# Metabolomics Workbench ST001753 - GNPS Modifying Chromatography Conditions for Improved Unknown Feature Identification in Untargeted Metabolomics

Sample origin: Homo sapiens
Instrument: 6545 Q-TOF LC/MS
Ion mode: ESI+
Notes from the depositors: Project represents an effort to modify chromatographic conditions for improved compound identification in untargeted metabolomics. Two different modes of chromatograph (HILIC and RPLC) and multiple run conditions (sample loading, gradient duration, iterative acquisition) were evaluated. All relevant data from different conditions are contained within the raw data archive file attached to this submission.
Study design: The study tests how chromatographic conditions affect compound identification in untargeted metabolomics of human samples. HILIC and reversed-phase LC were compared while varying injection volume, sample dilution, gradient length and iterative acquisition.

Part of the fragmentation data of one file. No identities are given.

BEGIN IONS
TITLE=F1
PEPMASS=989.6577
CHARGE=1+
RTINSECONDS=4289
86.100 9
104.106 15
105.109 8
184.074 75
458.283 8
494.324 11
495.329 9
496.334 100
497.430 3
510.341 20
518.322 6
526.295 7
679.403 4
989.652 93
END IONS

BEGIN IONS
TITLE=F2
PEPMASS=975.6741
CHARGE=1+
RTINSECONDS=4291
104.106 7
184.072 19
480.343 34
494.348 2
496.244 2
496.338 14
497.343 22
498.345 7
518.309 6
520.312 3
770.463 2
975.672 100
END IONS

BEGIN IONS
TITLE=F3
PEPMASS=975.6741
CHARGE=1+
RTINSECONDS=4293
86.095 3
184.072 15
186.074 3
287.171 6
480.341 58
491.327 2
496.284 3
496.335 27
497.333 16
498.345 15
521.337 6
599.428 2
612.034 3
663.409 3
975.672 100
END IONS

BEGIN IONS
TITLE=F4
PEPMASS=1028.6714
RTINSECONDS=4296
104.106 9
184.072 9
185.074 4
496.338 17
508.338 8
509.344 13
518.277 3
518.314 9
519.321 8
520.334 9
521.339 11
526.291 3
533.327 4
534.289 6
611.434 2
1013.656 5
1014.650 3
1028.670 100
END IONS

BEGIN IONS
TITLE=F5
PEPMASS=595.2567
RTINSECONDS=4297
59.073 35
104.107 100
118.897 21
238.999 35
251.947 12
266.090 21
282.991 65
301.000 16
339.011 21
357.023 19
435.145 19
459.259 69
491.191 19
493.224 51
494.231 31
549.246 13
550.256 33
595.255 91
END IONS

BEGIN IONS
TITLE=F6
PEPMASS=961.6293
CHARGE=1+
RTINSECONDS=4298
104.106 8
184.072 27
496.338 81
497.346 6
508.339 100
509.341 11
518.321 7
END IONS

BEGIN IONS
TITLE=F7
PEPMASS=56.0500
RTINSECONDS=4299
41.027 33
56.050 100
END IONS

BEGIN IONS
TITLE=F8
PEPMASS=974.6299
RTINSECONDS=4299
146.977 5
184.072 34
185.078 9
457.226 7
478.317 7
480.344 10
496.342 66
497.345 79
502.321 6
518.271 5
518.321 75
519.322 22
520.336 100
521.336 58
531.317 6
542.317 12
651.362 5
763.724 6
END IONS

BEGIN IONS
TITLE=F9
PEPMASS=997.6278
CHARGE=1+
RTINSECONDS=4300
184.073 26
313.271 11
454.292 10
478.324 5
496.339 100
497.345 9
518.320 21
519.324 9
520.338 9
543.320 4
544.339 33
END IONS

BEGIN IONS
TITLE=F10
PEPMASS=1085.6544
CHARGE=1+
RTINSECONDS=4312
104.106 24
452.367 1
483.247 3
507.246 6
518.318 34
520.344 6
540.319 1
542.320 47
543.319 6
566.324 17
567.324 2
570.349 4
592.340 4
683.135 2
685.493 2
837.971 2
1061.651 5
1085.653 100
END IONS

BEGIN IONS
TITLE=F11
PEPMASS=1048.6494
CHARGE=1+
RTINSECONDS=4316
104.106 4
184.071 11
520.338 100
521.341 91
542.321 11
543.320 3
566.318 7
570.356 11
571.357 15
592.332 6
END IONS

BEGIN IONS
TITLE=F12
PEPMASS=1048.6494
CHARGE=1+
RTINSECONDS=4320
104.106 4
184.071 8
518.320 5
520.337 100
521.341 84
522.344 5
542.320 14
550.286 6
566.318 17
568.335 4
571.355 3
592.333 9
END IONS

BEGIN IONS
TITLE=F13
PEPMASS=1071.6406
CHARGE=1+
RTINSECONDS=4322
104.106 4
184.072 8
496.335 4
518.312 4
520.341 4
528.308 10
542.319 21
543.322 28
544.336 100
545.342 8
570.349 4
592.336 5
1071.629 3
END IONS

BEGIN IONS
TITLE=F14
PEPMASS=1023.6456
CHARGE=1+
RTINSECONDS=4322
104.106 4
184.072 12
496.338 100
497.339 7
518.325 3
520.338 4
542.318 18
543.322 8
568.336 4
569.339 4
END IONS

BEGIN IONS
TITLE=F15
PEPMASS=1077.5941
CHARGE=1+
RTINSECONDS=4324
104.106 7
184.071 3
520.333 3
542.320 6
550.287 100
551.293 9
566.318 4
568.333 23
569.340 12
592.334 7
593.339 8
1077.594 6
END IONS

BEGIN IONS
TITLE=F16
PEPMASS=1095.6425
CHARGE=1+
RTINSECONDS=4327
184.072 4
568.337 100
569.339 13
END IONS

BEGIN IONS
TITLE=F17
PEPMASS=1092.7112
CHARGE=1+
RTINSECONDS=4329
86.097 1
184.072 15
185.076 2
546.353 11
547.357 10
568.334 1
1092.705 100
END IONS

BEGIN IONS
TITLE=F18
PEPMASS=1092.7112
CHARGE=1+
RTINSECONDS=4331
86.096 1
184.072 14
185.075 2
546.353 11
547.357 10
561.372 1
568.335 1
1092.706 100
END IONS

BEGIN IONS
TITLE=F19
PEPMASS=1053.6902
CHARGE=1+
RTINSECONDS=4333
104.108 10
184.072 12
496.332 2
508.339 10
518.321 6
520.342 2
526.287 3
530.324 1
542.318 5
546.353 16
547.358 3
548.356 3
550.288 2
568.332 18
569.335 8
570.347 2
593.342 2
1053.683 100
END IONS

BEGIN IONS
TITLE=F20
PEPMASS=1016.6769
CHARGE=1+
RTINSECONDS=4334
80.974 3
104.107 6
184.072 13
217.095 3
496.339 15
497.338 10
504.301 3
518.320 8
519.314 4
520.333 8
521.338 4
542.318 10
568.339 13
570.308 2
583.242 3
590.314 3
624.436 2
1016.671 100
END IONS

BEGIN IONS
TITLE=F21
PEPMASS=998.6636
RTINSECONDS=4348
496.332 41
497.196 2
497.333 31
499.347 14
519.324 26
992.610 2
998.661 100
END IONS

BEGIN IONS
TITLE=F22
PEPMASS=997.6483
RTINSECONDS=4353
60.081 100
496.348 98
496.865 10
497.338 27
498.341 26
500.346 58
502.357 90
502.439 5
543.928 13
738.143 8
END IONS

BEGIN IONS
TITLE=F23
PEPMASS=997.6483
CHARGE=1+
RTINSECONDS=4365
104.107 24
106.110 14
184.069 4
479.317 3
493.405 3
496.339 100
497.344 25
498.332 3
499.344 5
500.335 4
544.338 9
545.344 12
775.352 3
END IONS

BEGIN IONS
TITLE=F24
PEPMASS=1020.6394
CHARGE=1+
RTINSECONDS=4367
86.095 4
104.107 100
105.109 4
106.108 4
184.072 20
258.111 5
478.333 9
496.340 22
497.341 14
498.343 9
499.337 6
510.345 5
523.357 4
657.353 7
1020.636 90
END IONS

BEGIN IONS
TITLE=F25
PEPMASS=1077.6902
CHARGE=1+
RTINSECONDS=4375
104.106 13
184.072 6
330.032 2
454.293 2
496.339 11
497.341 6
508.335 9
510.282 3
518.317 4
522.348 4
533.266 3
544.334 4
570.354 7
592.335 4
1029.483 2
1039.664 2
1044.567 2
1077.683 100
END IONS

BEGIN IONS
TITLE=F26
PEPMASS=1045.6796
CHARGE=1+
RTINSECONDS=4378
104.107 22
184.072 43
185.077 8
518.320 100
519.323 9
522.353 16
523.357 23
524.358 12
END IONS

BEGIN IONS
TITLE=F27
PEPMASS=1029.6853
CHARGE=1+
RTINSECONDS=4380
104.109 9
184.073 16
387.668 1
496.340 8
497.336 2
502.284 2
508.339 16
518.317 9
519.321 3
522.352 13
534.295 2
545.123 3
567.250 1
625.440 2
768.508 1
1017.672 2
1019.643 2
1029.681 100
END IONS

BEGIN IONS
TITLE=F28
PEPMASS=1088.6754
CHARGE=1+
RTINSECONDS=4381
104.106 5
176.990 3
184.069 5
340.286 9
459.246 4
496.336 5
518.323 11
520.338 2
522.360 4
544.338 11
567.327 3
568.330 6
570.347 3
592.341 3
593.340 12
1037.651 3
1063.646 2
1088.668 100
END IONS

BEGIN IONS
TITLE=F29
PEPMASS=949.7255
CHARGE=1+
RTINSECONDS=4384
104.106 9
454.387 100
455.390 3
496.337 98
497.340 11
885.145 4
949.716 36
END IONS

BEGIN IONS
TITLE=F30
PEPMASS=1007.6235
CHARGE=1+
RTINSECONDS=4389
62.061 4
339.288 15
386.261 5
387.286 27
480.306 16
481.296 3
496.336 100
497.339 13
503.286 3
510.285 4
512.347 9
518.315 4
528.309 52
529.299 6
544.335 5
545.342 5
568.335 11
569.345 8
END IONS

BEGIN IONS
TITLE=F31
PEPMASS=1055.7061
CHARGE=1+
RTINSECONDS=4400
104.107 10
184.072 14
492.341 2
496.333 2
510.356 11
518.318 5
519.314 1
522.350 2
542.319 1
544.331 2
546.352 12
547.358 1
568.334 9
569.338 5
570.343 2
571.336 1
758.358 2
1055.700 100
END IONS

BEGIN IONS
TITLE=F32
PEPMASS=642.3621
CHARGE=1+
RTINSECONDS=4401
106.064 10
122.058 5
140.070 12
152.070 12
170.078 5
188.090 22
206.101 12
220.035 7
224.112 5
339.288 80
540.306 21
558.319 100
559.319 11
588.324 17
596.267 6
606.339 26
624.347 9
642.363 15
END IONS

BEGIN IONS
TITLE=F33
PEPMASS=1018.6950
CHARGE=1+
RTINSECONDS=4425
104.107 9
184.071 14
185.075 2
478.329 2
479.324 1
496.338 5
497.340 10
518.316 5
519.314 2
522.357 8
523.355 10
544.333 7
568.332 1
626.468 2
881.425 1
949.125 1
972.495 2
1018.689 100
END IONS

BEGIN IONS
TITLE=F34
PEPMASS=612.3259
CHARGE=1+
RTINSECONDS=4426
86.097 3
146.981 16
339.288 6
485.262 40
486.267 3
544.336 100
545.341 8
END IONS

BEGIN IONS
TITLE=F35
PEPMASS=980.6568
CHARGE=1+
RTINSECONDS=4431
104.107 12
518.320 100
519.323 10
544.337 18
592.333 6
END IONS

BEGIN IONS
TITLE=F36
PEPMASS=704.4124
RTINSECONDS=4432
86.096 7
104.110 2
184.074 53
259.167 2
280.001 2
489.315 6
521.341 9
548.267 2
568.320 2
613.304 4
624.041 3
645.334 37
646.342 4
672.384 5
686.404 3
704.409 100
END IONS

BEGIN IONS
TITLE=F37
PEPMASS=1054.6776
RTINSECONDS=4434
104.107 6
518.322 7
528.306 11
533.256 4
544.334 52
545.338 4
592.335 100
593.337 7
END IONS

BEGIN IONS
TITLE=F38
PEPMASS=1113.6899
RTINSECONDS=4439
86.094 3
104.107 28
152.102 3
184.072 7
522.352 11
524.348 2
533.257 9
544.333 31
545.336 19
546.330 2
560.309 2
584.376 1
592.331 37
593.338 3
625.435 4
648.372 2
673.444 2
1113.688 100
END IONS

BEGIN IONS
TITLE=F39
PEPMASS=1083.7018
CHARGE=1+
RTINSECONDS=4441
104.106 46
105.110 7
148.077 8
339.288 9
485.259 23
503.172 10
522.336 3
544.339 53
545.314 4
562.347 13
594.369 5
651.441 3
1028.364 5
1051.688 8
1066.694 4
1069.688 3
1069.731 8
1083.689 100
END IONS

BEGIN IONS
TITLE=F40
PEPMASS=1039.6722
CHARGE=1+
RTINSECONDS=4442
71.071 12
104.107 30
124.997 9
339.956 1
485.252 11
518.322 2
522.369 4
544.333 13
544.880 4
577.299 1
946.083 5
980.631 4
1039.669 100
END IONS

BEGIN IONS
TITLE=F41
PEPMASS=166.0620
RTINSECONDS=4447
58.066 20
71.073 9
86.097 100
166.060 16
END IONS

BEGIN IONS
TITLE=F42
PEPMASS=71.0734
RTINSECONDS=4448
41.026 12
42.034 38
43.042 31
56.050 100
56.072 3
56.217 5
END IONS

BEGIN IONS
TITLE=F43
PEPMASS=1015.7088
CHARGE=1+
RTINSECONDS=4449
95.951 1
104.107 11
184.072 9
494.359 34
495.372 4
522.349 14
522.916 1
625.450 1
626.444 3
1015.704 100
END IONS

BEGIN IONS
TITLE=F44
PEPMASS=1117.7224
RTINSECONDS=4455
104.106 3
111.080 6
184.072 9
522.347 26
523.358 5
524.168 3
544.331 9
545.340 6
546.338 7
547.470 2
587.395 4
596.372 11
597.358 4
628.333 2
699.454 2
834.959 3
1068.139 2
1117.713 100
END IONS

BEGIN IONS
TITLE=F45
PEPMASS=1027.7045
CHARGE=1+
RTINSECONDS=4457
104.107 29
184.069 7
485.268 6
506.361 22
507.367 5
520.319 3
522.350 22
523.360 6
532.338 14
544.336 90
545.338 76
546.345 9
594.352 3
595.351 11
782.493 4
802.004 4
998.567 5
1027.706 100
END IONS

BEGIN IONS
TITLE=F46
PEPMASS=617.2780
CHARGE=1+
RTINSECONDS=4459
104.106 20
131.088 9
153.052 9
235.008 15
247.949 8
277.016 24
278.992 17
307.025 100
322.016 8
353.029 34
441.336 11
456.167 8
515.244 12
558.321 8
561.246 22
571.265 32
581.313 8
617.279 73
END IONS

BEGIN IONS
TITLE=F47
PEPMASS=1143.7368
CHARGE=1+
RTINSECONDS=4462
184.072 17
522.355 1
544.335 1
545.338 1
554.359 1
572.368 20
573.378 1
594.353 1
1143.732 100
END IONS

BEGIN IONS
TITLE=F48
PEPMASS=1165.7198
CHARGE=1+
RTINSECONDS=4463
86.096 3
146.979 2
184.070 3
485.261 1
522.354 4
535.276 3
544.337 6
545.334 2
553.319 1
592.393 2
594.351 22
595.353 4
636.343 2
764.336 1
815.423 2
1119.612 2
1161.935 2
1165.713 100
END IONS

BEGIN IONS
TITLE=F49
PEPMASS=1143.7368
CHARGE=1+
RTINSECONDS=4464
80.973 1
86.098 3
104.105 1
184.072 21
523.352 1
544.332 3
545.335 3
554.359 2
572.368 21
573.369 3
586.374 1
594.353 2
595.349 1
1054.684 1
1098.182 1
1143.731 100
END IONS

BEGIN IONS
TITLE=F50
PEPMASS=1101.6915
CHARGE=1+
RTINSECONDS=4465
184.073 17
572.369 100
573.370 10
594.352 8
595.354 4
1101.699 4
END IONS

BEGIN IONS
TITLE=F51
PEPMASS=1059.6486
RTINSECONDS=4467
104.107 25
389.304 27
510.354 5
511.359 6
519.325 5
522.357 14
523.364 7
530.321 100
531.323 9
532.335 24
533.343 6
544.335 58
545.339 11
594.352 37
595.355 25
1053.682 28
1054.683 14
1059.663 20
END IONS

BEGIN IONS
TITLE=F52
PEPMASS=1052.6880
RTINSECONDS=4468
86.096 3
104.107 29
184.073 4
473.259 3
522.355 75
523.358 68
532.335 29
542.321 3
544.335 100
545.339 10
END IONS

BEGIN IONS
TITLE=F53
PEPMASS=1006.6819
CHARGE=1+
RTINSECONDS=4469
104.107 11
184.072 5
485.260 4
496.336 8
497.342 5
510.350 5
511.355 6
532.336 5
542.322 12
544.336 100
545.338 7
1006.690 62
END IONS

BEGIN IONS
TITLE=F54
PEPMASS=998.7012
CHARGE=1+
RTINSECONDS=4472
104.107 12
518.316 3
532.337 100
533.338 37
534.339 17
544.336 15
545.339 6
END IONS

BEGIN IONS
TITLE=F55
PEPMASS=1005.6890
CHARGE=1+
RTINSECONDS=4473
104.106 15
184.074 4
496.338 19
497.340 3
510.354 28
511.362 3
518.314 2
519.322 2
522.360 2
525.352 2
532.337 5
533.347 5
542.320 8
544.335 42
545.339 11
599.435 2
613.452 4
1005.686 100
END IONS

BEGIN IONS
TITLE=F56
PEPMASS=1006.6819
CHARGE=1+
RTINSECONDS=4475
104.107 12
485.257 5
496.338 6
510.351 5
511.356 4
518.321 6
532.328 5
542.318 38
543.319 4
544.335 100
545.342 8
546.343 6
1006.686 26
END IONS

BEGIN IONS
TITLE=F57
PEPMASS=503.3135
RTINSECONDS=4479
81.070 3
86.060 4
86.095 3
104.107 4
120.965 5
145.997 7
203.179 4
283.186 34
327.213 3
335.216 4
340.291 11
362.277 12
379.279 5
411.318 4
442.240 30
459.248 12
460.250 100
461.247 4
END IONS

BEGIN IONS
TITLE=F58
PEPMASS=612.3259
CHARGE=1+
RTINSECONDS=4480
72.081 4
86.095 4
104.107 51
485.267 24
486.265 5
544.336 100
545.340 5
END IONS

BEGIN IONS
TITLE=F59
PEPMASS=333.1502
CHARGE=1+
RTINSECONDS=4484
141.971 14
146.988 12
149.006 17
155.988 15
161.006 13
168.992 10
175.110 13
179.018 15
206.037 14
211.041 12
237.056 13
265.081 13
278.096 15
281.098 25
283.114 18
329.114 54
331.134 49
333.152 100
END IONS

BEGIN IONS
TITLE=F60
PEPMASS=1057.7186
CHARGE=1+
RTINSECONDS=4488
71.074 2
104.107 19
184.072 10
487.261 2
510.303 1
510.356 11
511.350 3
522.352 7
523.356 2
535.346 1
544.335 9
545.333 3
548.370 12
590.336 2
796.512 1
981.651 1
1049.676 2
1057.713 100
END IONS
